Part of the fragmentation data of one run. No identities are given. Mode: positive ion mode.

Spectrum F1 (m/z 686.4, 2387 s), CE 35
| m/z | rel. int. |
|---|---|
| 669.5 | 465 |
| 668.3 | 999 |
| 667.1 | 78 |
| 665.9 | 57 |
| 651.2 | 72 |
| 650.1 | 119 |
| 642.6 | 47 |
| 641.8 | 50 |
| 626.3 | 94 |
| 593.1 | 48 |
| 592.0 | 54 |
| 512.3 | 66 |
| 494.3 | 45 |
| 425.3 | 205 |
| 397.3 | 61 |
| 361.3 | 431 |
| 343.2 | 41 |
| 326.1 | 234 |

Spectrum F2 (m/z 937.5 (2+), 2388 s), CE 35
| m/z | rel. int. |
|---|---|
| 1297.9 | 173 |
| 1296.8 | 370 |
| 1189.6 | 130 |
| 1188.5 | 261 |
| 1171.7 | 76 |
| 1170.6 | 168 |
| 1152.5 | 97 |
| 1086.7 | 159 |
| 989.6 | 98 |
| 988.5 | 236 |
| 985.6 | 143 |
| 970.4 | 97 |
| 919.7 | 136 |
| 889.4 | 91 |
| 887.6 | 152 |
| 886.6 | 632 |
| 836.7 | 390 |
| 788.3 | 74 |
| 785.6 | 164 |
| 687.6 | 169 |
| 686.5 | 999 |
| 578.2 | 93 |

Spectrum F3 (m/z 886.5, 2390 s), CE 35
| m/z | rel. int. |
|---|---|
| 869.7 | 195 |
| 868.6 | 794 |
| 867.9 | 430 |
| 867.3 | 119 |
| 866.1 | 109 |
| 850.6 | 124 |
| 849.7 | 125 |
| 842.7 | 999 |
| 841.9 | 115 |
| 824.3 | 150 |
| 792.4 | 79 |
| 771.9 | 119 |
| 764.0 | 106 |
| 750.0 | 109 |
| 686.5 | 237 |
| 669.3 | 421 |
| 626.3 | 102 |
| 607.3 | 137 |
| 508.3 | 83 |
| 425.2 | 198 |
| 361.3 | 212 |
| 326.2 | 193 |

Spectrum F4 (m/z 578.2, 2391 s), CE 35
| m/z | rel. int. |
|---|---|
| 561.1 | 144 |
| 560.2 | 999 |
| 559.4 | 208 |
| 558.1 | 94 |
| 550.4 | 140 |
| 549.7 | 70 |
| 543.0 | 60 |
| 542.0 | 119 |
| 535.1 | 69 |
| 534.0 | 58 |
| 533.1 | 71 |
| 532.3 | 99 |
| 518.9 | 54 |
| 506.2 | 52 |
| 485.0 | 84 |
| 484.0 | 65 |
| 465.2 | 117 |
| 446.9 | 54 |
| 431.0 | 83 |
| 376.1 | 166 |
| 318.0 | 77 |
| 261.1 | 121 |

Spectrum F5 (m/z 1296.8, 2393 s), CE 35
| m/z | rel. int. |
|---|---|
| 1279.8 | 171 |
| 1278.8 | 987 |
| 1277.9 | 136 |
| 1260.9 | 108 |
| 1252.8 | 999 |
| 1234.7 | 97 |
| 1086.6 | 70 |
| 985.5 | 60 |
| 886.4 | 61 |
| 785.5 | 64 |
| 686.5 | 210 |
| 669.5 | 100 |
| 593.3 | 100 |
| 575.4 | 58 |
| 494.0 | 62 |
| 476.3 | 45 |
| 425.3 | 50 |

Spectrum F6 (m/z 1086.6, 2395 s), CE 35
| m/z | rel. int. |
|---|---|
| 1069.8 | 63 |
| 1068.8 | 411 |
| 1068.0 | 225 |
| 1056.7 | 41 |
| 1050.5 | 45 |
| 1042.6 | 999 |
| 1025.7 | 50 |
| 1024.6 | 63 |
| 785.6 | 72 |
| 708.1 | 43 |
| 686.5 | 150 |
| 669.5 | 189 |
| 626.5 | 55 |
| 508.5 | 40 |
| 425.4 | 71 |
| 361.3 | 70 |

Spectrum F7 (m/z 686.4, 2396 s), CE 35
| m/z | rel. int. |
|---|---|
| 669.4 | 360 |
| 668.3 | 999 |
| 667.6 | 247 |
| 666.1 | 86 |
| 651.5 | 44 |
| 650.3 | 158 |
| 642.9 | 46 |
| 642.0 | 65 |
| 640.0 | 66 |
| 627.2 | 44 |
| 626.3 | 70 |
| 592.1 | 80 |
| 572.0 | 83 |
| 565.1 | 59 |
| 549.8 | 44 |
| 490.3 | 51 |
| 425.3 | 173 |
| 397.2 | 54 |
| 361.2 | 300 |
| 326.2 | 229 |

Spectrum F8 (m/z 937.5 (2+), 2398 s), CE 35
| m/z | rel. int. |
|---|---|
| 1296.8 | 450 |
| 1296.2 | 61 |
| 1188.6 | 364 |
| 1170.4 | 240 |
| 1152.7 | 136 |
| 1086.7 | 215 |
| 988.5 | 349 |
| 985.7 | 177 |
| 970.5 | 95 |
| 920.4 | 98 |
| 919.4 | 239 |
| 918.6 | 198 |
| 900.6 | 74 |
| 889.4 | 107 |
| 886.5 | 770 |
| 836.5 | 183 |
| 822.9 | 106 |
| 814.8 | 79 |
| 788.4 | 100 |
| 785.5 | 156 |
| 686.4 | 999 |
| 578.3 | 84 |

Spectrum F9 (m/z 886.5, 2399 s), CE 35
| m/z | rel. int. |
|---|---|
| 869.6 | 234 |
| 868.5 | 999 |
| 867.5 | 304 |
| 866.5 | 73 |
| 865.7 | 115 |
| 851.4 | 104 |
| 850.2 | 205 |
| 849.3 | 77 |
| 847.9 | 95 |
| 842.6 | 877 |
| 841.9 | 99 |
| 839.8 | 82 |
| 793.0 | 87 |
| 772.2 | 104 |
| 750.0 | 123 |
| 686.6 | 208 |
| 669.4 | 383 |
| 626.4 | 83 |
| 508.2 | 95 |
| 425.3 | 137 |
| 361.3 | 196 |
| 326.1 | 77 |

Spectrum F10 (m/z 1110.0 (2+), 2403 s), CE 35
| m/z | rel. int. |
|---|---|
| 1986.9 | 42 |
| 1985.9 | 48 |
| 1815.9 | 44 |
| 1715.9 | 57 |
| 1714.8 | 81 |
| 1552.8 | 100 |
| 1551.8 | 170 |
| 1439.7 | 46 |
| 1438.7 | 106 |
| 1275.6 | 52 |
| 1257.6 | 51 |
| 1174.5 | 42 |
| 1092.7 | 106 |
| 1091.8 | 73 |
| 989.9 | 54 |
| 954.5 | 41 |
| 944.5 | 50 |
| 869.0 | 43 |
| 811.8 | 999 |
| 802.7 | 90 |
| 668.3 | 80 |
| 505.4 | 44 |

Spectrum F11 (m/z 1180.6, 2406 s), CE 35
| m/z | rel. int. |
|---|---|
| 1163.8 | 139 |
| 1162.7 | 999 |
| 1162.1 | 630 |
| 1159.4 | 53 |
| 1158.6 | 88 |
| 1157.6 | 59 |
| 1152.6 | 56 |
| 1149.6 | 53 |
| 1144.7 | 108 |
| 1143.8 | 50 |
| 1140.2 | 106 |
| 1137.0 | 96 |
| 1136.3 | 108 |
| 1135.0 | 161 |
| 1133.9 | 97 |
| 1125.8 | 93 |
| 1120.8 | 49 |
| 1066.0 | 57 |
| 1057.6 | 64 |
| 1052.6 | 59 |
| 1051.7 | 248 |
| 922.6 | 508 |

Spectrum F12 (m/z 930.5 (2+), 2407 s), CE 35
| m/z | rel. int. |
|---|---|
| 1656.8 | 357 |
| 1475.7 | 363 |
| 1388.6 | 416 |
| 1360.8 | 279 |
| 1359.6 | 582 |
| 1341.8 | 269 |
| 1246.5 | 310 |
| 1245.4 | 348 |
| 1227.6 | 288 |
| 1219.7 | 360 |
| 1218.7 | 525 |
| 990.5 | 430 |
| 913.2 | 618 |
| 912.4 | 999 |
| 898.7 | 301 |
| 894.6 | 386 |
| 870.3 | 317 |
| 817.0 | 267 |
| 794.8 | 257 |
| 624.4 | 358 |
| 615.5 | 843 |
| 501.2 | 624 |

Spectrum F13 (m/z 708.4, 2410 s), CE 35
| m/z | rel. int. |
|---|---|
| 693.1 | 78 |
| 691.2 | 547 |
| 690.0 | 999 |
| 689.2 | 235 |
| 687.9 | 103 |
| 679.6 | 79 |
| 673.2 | 168 |
| 672.0 | 312 |
| 669.9 | 92 |
| 665.0 | 145 |
| 664.1 | 153 |
| 663.1 | 111 |
| 661.8 | 119 |
| 649.1 | 82 |
| 615.0 | 139 |
| 613.9 | 184 |
| 595.0 | 72 |
| 593.9 | 209 |
| 586.2 | 113 |
| 573.1 | 102 |
| 572.1 | 127 |
| 251.3 | 76 |

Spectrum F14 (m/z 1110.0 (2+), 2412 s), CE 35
| m/z | rel. int. |
|---|---|
| 1986.9 | 53 |
| 1985.9 | 63 |
| 1714.8 | 66 |
| 1552.8 | 119 |
| 1551.7 | 162 |
| 1439.8 | 44 |
| 1438.7 | 114 |
| 1388.7 | 46 |
| 1276.6 | 40 |
| 1275.7 | 58 |
| 1093.3 | 43 |
| 1092.3 | 141 |
| 990.2 | 78 |
| 869.2 | 65 |
| 846.2 | 42 |
| 812.6 | 52 |
| 811.7 | 999 |
| 802.5 | 76 |
| 668.4 | 87 |

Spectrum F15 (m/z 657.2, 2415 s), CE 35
| m/z | rel. int. |
|---|---|
| 640.1 | 118 |
| 639.0 | 999 |
| 638.0 | 51 |
| 637.2 | 133 |
| 636.4 | 51 |
| 629.1 | 81 |
| 621.1 | 154 |
| 620.5 | 56 |
| 613.1 | 119 |
| 612.2 | 53 |
| 610.9 | 73 |
| 563.1 | 137 |
| 561.0 | 55 |
| 543.2 | 87 |
| 542.4 | 56 |
| 537.1 | 130 |
| 535.1 | 68 |
| 521.2 | 66 |
| 366.1 | 272 |
| 292.1 | 77 |
| 274.3 | 81 |
| 204.0 | 87 |

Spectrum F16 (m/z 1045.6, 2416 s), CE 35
| m/z | rel. int. |
|---|---|
| 1028.6 | 270 |
| 1027.6 | 999 |
| 1026.7 | 706 |
| 1023.9 | 125 |
| 1015.4 | 208 |
| 1014.2 | 150 |
| 1013.1 | 248 |
| 1009.8 | 164 |
| 1009.1 | 105 |
| 1008.4 | 97 |
| 1001.8 | 169 |
| 1001.1 | 236 |
| 989.0 | 104 |
| 985.7 | 86 |
| 983.4 | 121 |
| 982.4 | 85 |
| 980.6 | 102 |
| 930.7 | 102 |
| 922.3 | 85 |
| 812.2 | 84 |
| 794.4 | 91 |
| 668.3 | 93 |

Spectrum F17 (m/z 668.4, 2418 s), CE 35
| m/z | rel. int. |
|---|---|
| 650.9 | 444 |
| 650.0 | 999 |
| 649.3 | 252 |
| 648.1 | 141 |
| 632.5 | 188 |
| 631.8 | 229 |
| 630.5 | 68 |
| 624.9 | 95 |
| 623.9 | 135 |
| 622.1 | 99 |
| 608.9 | 95 |
| 606.2 | 68 |
| 575.0 | 110 |
| 574.2 | 109 |
| 573.5 | 79 |
| 553.8 | 142 |
| 547.9 | 74 |
| 547.0 | 215 |
| 546.1 | 81 |
| 532.1 | 89 |
| 407.1 | 83 |
| 404.5 | 95 |

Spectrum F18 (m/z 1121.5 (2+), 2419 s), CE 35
| m/z | rel. int. |
|---|---|
| 1623.0 | 210 |
| 1622.0 | 563 |
| 1105.2 | 174 |
| 1104.4 | 358 |
| 1103.6 | 645 |
| 1102.9 | 882 |
| 1101.9 | 200 |
| 1099.2 | 794 |
| 1094.7 | 158 |
| 1093.6 | 174 |
| 1092.6 | 174 |
| 1090.2 | 130 |
| 1075.9 | 128 |
| 1057.7 | 678 |
| 1057.0 | 796 |
| 1050.1 | 121 |
| 1048.3 | 999 |
| 1005.3 | 160 |
| 984.6 | 178 |
| 822.4 | 130 |
| 621.3 | 202 |
| 620.2 | 479 |

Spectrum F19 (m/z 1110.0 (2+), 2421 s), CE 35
| m/z | rel. int. |
|---|---|
| 1987.0 | 107 |
| 1985.9 | 79 |
| 1715.9 | 93 |
| 1714.8 | 118 |
| 1552.7 | 209 |
| 1551.7 | 228 |
| 1439.7 | 115 |
| 1438.8 | 105 |
| 1275.4 | 98 |
| 1257.7 | 74 |
| 1092.8 | 265 |
| 1092.1 | 239 |
| 990.6 | 71 |
| 989.9 | 110 |
| 944.4 | 86 |
| 938.6 | 74 |
| 812.1 | 612 |
| 811.4 | 999 |
| 802.7 | 195 |
| 781.4 | 72 |
| 668.4 | 134 |
| 645.4 | 73 |

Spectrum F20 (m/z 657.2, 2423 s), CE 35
| m/z | rel. int. |
|---|---|
| 657.4 | 74 |
| 640.1 | 157 |
| 639.1 | 999 |
| 638.5 | 606 |
| 637.0 | 180 |
| 621.0 | 375 |
| 613.9 | 92 |
| 613.0 | 239 |
| 610.8 | 107 |
| 599.4 | 82 |
| 594.9 | 73 |
| 577.0 | 68 |
| 564.1 | 85 |
| 563.2 | 242 |
| 542.8 | 222 |
| 537.1 | 230 |
| 536.0 | 91 |
| 534.8 | 178 |
| 366.2 | 431 |
| 292.1 | 105 |
| 274.0 | 140 |
| 204.2 | 147 |

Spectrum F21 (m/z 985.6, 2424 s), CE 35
| m/z | rel. int. |
|---|---|
| 968.7 | 114 |
| 967.6 | 999 |
| 966.6 | 293 |
| 965.1 | 93 |
| 954.3 | 120 |
| 952.5 | 86 |
| 949.8 | 87 |
| 948.9 | 104 |
| 941.7 | 263 |
| 940.9 | 99 |
| 935.7 | 89 |
| 928.1 | 107 |
| 927.0 | 119 |
| 923.8 | 94 |
| 891.3 | 88 |
| 871.6 | 89 |
| 870.8 | 164 |
| 848.9 | 138 |
| 780.7 | 84 |
| 686.4 | 114 |
| 669.4 | 132 |
| 607.3 | 92 |

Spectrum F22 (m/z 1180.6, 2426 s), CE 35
| m/z | rel. int. |
|---|---|
| 1165.9 | 64 |
| 1163.0 | 446 |
| 1162.3 | 999 |
| 1158.5 | 175 |
| 1156.4 | 101 |
| 1149.5 | 143 |
| 1148.7 | 178 |
| 1144.6 | 156 |
| 1136.7 | 203 |
| 1135.8 | 90 |
| 1133.5 | 80 |
| 1127.0 | 121 |
| 1118.4 | 80 |
| 1114.4 | 62 |
| 1112.9 | 56 |
| 1065.6 | 84 |
| 1058.2 | 70 |
| 1052.6 | 223 |
| 1051.7 | 114 |
| 1044.0 | 118 |
| 1033.8 | 70 |
| 922.6 | 246 |

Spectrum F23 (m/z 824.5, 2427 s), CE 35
| m/z | rel. int. |
|---|---|
| 807.5 | 67 |
| 806.6 | 599 |
| 805.7 | 999 |
| 804.8 | 129 |
| 803.7 | 143 |
| 796.5 | 188 |
| 795.5 | 191 |
| 793.5 | 53 |
| 788.5 | 172 |
| 787.8 | 180 |
| 780.7 | 91 |
| 779.4 | 131 |
| 778.0 | 124 |
| 764.8 | 104 |
| 762.4 | 76 |
| 731.1 | 70 |
| 730.0 | 85 |
| 710.8 | 139 |
| 709.9 | 196 |
| 702.0 | 151 |
| 689.1 | 76 |
| 688.0 | 128 |

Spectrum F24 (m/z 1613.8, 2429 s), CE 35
| m/z | rel. int. |
|---|---|
| 1585.0 | 44 |
| 1570.2 | 53 |
| 1498.8 | 68 |
| 1411.7 | 43 |
| 1296.8 | 999 |
| 1252.7 | 91 |

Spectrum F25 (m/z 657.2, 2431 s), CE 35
| m/z | rel. int. |
|---|---|
| 640.1 | 142 |
| 639.0 | 999 |
| 638.1 | 95 |
| 636.8 | 174 |
| 621.1 | 104 |
| 620.4 | 136 |
| 618.9 | 52 |
| 613.0 | 97 |
| 611.0 | 62 |
| 598.9 | 47 |
| 598.0 | 48 |
| 564.0 | 67 |
| 562.9 | 169 |
| 543.0 | 97 |
| 542.2 | 58 |
| 537.0 | 164 |
| 534.9 | 104 |
| 521.1 | 80 |
| 366.1 | 208 |
| 292.1 | 67 |
| 274.1 | 63 |
| 204.1 | 90 |

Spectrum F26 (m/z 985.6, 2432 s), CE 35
| m/z | rel. int. |
|---|---|
| 971.5 | 96 |
| 970.6 | 86 |
| 968.7 | 179 |
| 967.4 | 999 |
| 966.5 | 460 |
| 964.5 | 197 |
| 963.3 | 82 |
| 962.4 | 106 |
| 953.9 | 150 |
| 949.7 | 95 |
| 948.8 | 90 |
| 941.5 | 286 |
| 940.5 | 134 |
| 938.8 | 90 |
| 927.4 | 77 |
| 890.8 | 97 |
| 870.4 | 99 |
| 862.8 | 86 |
| 848.6 | 136 |
| 812.7 | 105 |
| 686.5 | 141 |
| 425.3 | 99 |

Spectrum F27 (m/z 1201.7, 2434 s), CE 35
| m/z | rel. int. |
|---|---|
| 1184.7 | 178 |
| 1183.8 | 999 |
| 1182.8 | 406 |
| 1180.9 | 110 |
| 1180.0 | 105 |
| 1174.7 | 151 |
| 1171.9 | 127 |
| 1170.3 | 109 |
| 1168.1 | 159 |
| 1165.7 | 149 |
| 1157.7 | 182 |
| 1156.7 | 134 |
| 1147.2 | 115 |
| 1141.8 | 444 |
| 1139.8 | 97 |
| 1134.9 | 123 |
| 1086.6 | 99 |
| 1064.5 | 107 |
| 1044.5 | 89 |
| 940.5 | 95 |
| 845.2 | 91 |
| 826.4 | 132 |

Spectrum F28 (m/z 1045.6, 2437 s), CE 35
| m/z | rel. int. |
|---|---|
| 1028.6 | 421 |
| 1027.6 | 999 |
| 1026.9 | 148 |
| 1025.1 | 63 |
| 1015.5 | 347 |
| 1014.1 | 73 |
| 1013.3 | 50 |
| 1010.5 | 97 |
| 1009.8 | 110 |
| 1009.0 | 53 |
| 1001.6 | 317 |
| 997.6 | 68 |
| 983.5 | 63 |
| 931.0 | 59 |
| 845.3 | 79 |
| 758.4 | 152 |
| 749.3 | 53 |
| 741.3 | 91 |
| 698.6 | 49 |
| 521.3 | 84 |
| 503.2 | 62 |
| 489.4 | 51 |

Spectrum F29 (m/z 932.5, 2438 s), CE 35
| m/z | rel. int. |
|---|---|
| 915.5 | 391 |
| 914.6 | 999 |
| 913.8 | 378 |
| 902.5 | 444 |
| 898.5 | 57 |
| 897.5 | 95 |
| 896.6 | 72 |
| 895.9 | 95 |
| 888.5 | 287 |
| 887.4 | 58 |
| 886.1 | 69 |
| 884.5 | 86 |
| 827.4 | 58 |
| 817.8 | 127 |
| 809.5 | 81 |
| 796.2 | 89 |
| 758.3 | 174 |
| 741.6 | 168 |
| 698.4 | 77 |
| 573.4 | 70 |
| 521.3 | 77 |
| 503.3 | 62 |

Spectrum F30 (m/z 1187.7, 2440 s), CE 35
| m/z | rel. int. |
|---|---|
| 1170.7 | 669 |
| 1169.7 | 999 |
| 1168.7 | 147 |
| 1157.7 | 295 |
| 1153.6 | 118 |
| 1152.7 | 167 |
| 1151.7 | 156 |
| 1143.8 | 318 |
| 1143.1 | 65 |
| 1139.6 | 72 |
| 1127.8 | 342 |
| 1126.9 | 68 |
| 1125.7 | 145 |
| 1109.7 | 70 |
| 1031.7 | 269 |
| 1030.8 | 127 |
| 1013.8 | 94 |
| 995.6 | 70 |
| 932.5 | 74 |
| 926.5 | 115 |
| 812.5 | 204 |
| 758.4 | 170 |

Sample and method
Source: Homo sapiens
MS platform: Thermo LTQ XL
Fraction: gel slice 4
Treatment: exercise on treadmill
Material: sweat
Method: gel loaded with 175ug_Peptide
Sample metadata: chromatography: Reversed phase; Easy-Spray PepMap 50µm x 150µm, 100Å, 2µm
Title: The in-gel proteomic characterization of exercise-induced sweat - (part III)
